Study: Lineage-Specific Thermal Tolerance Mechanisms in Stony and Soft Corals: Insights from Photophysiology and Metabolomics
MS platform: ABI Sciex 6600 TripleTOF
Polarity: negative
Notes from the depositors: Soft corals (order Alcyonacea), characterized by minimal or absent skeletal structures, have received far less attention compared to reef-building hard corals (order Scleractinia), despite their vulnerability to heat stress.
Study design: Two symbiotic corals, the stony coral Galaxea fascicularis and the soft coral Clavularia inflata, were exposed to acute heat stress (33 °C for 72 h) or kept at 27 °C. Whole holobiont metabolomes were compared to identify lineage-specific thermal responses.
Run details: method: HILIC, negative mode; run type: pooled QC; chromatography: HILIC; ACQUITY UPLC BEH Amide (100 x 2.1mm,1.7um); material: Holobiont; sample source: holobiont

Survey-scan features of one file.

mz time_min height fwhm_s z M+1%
742.250 0.55 1.6e5 3 - -
711.257 0.55 1.5e5 3 - -
502.146 0.55 1.4e5 3 - -
366.093 0.55 1.3e5 4 - -
476.071 0.55 1.3e5 3 - -
649.230 0.55 1.2e5 3 - -
446.116 0.55 1.1e5 3 - -
401.141 0.55 8.4e4 3 1 17
954.525 0.55 8.0e4 3 - -
477.075 0.55 6.8e4 3 - -
462.148 0.55 5.4e4 3 - -
588.423 0.55 5.0e4 3 - -
383.106 0.55 4.9e4 5 - -
162.955 0.55 4.5e4 3 - -
308.088 0.57 9.9e6 4 1 14
180.029 0.57 1.7e6 4 1 10
126.055 0.57 1.1e6 4 1 8
685.241 0.57 1.1e6 3 1 42
226.071 0.57 9.5e5 4 1 14
367.112 0.57 8.0e5 5 1 18
321.071 0.57 5.4e5 4 1 17
822.522 0.57 5.1e5 2 1 48
744.266 0.57 3.7e5 3 - -
630.235 0.57 3.4e5 3 1 38
850.551 0.57 2.9e5 3 - -
739.286 0.57 2.6e5 3 - -
170.044 0.57 2.5e5 5 - -
573.212 0.57 1.9e5 3 - -
337.101 0.57 1.9e5 5 1 18
339.117 0.57 1.7e5 6 - -
352.069 0.57 1.6e5 4 - -
249.085 0.57 9.4e4 5 - -
374.957 0.57 8.9e4 3 - -
300.070 0.57 5.3e4 4 - -
362.133 0.58 7.4e5 3 1 24
808.506 0.58 3.2e5 2 1 49
196.060 0.58 2.6e5 4 - -
671.222 0.58 2.5e5 3 - -
222.075 0.58 2.3e5 5 - -
166.014 0.58 1.8e5 3 - -
